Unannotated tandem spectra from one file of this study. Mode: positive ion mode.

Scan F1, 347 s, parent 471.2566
strong (>30%): 471.257
weak (<5%): 291.194

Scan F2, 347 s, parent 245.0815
strong (>30%): 245.083

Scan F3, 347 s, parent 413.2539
strong (>30%): 413.255

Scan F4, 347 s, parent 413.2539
strong (>30%): 147.116

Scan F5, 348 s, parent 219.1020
strong (>30%): 219.103

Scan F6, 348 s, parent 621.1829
strong (>30%): 621.182

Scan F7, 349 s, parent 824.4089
strong (>30%): 824.410

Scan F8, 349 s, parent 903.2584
strong (>30%): 903.260

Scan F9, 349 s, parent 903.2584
strong (>30%): 287.059
medium (5-30%): 167.035 177.056 291.090 309.099 449.113 455.161 595.171 903.266
weak (<5%): 145.029 245.083 757.207

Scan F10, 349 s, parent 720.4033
strong (>30%): 720.402

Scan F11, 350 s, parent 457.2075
strong (>30%): 457.208

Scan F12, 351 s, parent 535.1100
strong (>30%): 535.112

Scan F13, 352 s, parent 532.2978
strong (>30%): 532.297

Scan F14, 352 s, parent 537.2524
strong (>30%): 537.252

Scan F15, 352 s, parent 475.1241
strong (>30%): 475.125

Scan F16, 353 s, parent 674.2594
strong (>30%): 674.259

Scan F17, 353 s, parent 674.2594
strong (>30%): 674.260

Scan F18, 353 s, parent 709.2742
strong (>30%): 709.275

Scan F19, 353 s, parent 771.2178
strong (>30%): 771.214

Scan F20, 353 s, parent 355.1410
strong (>30%): 355.142

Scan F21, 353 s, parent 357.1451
strong (>30%): 204.065

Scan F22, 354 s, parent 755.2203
strong (>30%): 755.221

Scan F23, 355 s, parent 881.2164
strong (>30%): 881.218

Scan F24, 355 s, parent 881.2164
strong (>30%): 719.167 881.222
medium (5-30%): 271.062 557.112
weak (<5%): 287.057 431.078 432.086 433.116 449.110 593.134

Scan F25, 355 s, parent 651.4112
strong (>30%): 651.413

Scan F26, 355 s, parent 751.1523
strong (>30%): 751.153

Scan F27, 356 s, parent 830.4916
strong (>30%): 830.494

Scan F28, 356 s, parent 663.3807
strong (>30%): 663.379

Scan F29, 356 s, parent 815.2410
strong (>30%): 815.241

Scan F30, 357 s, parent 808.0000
strong (>30%): 808.000
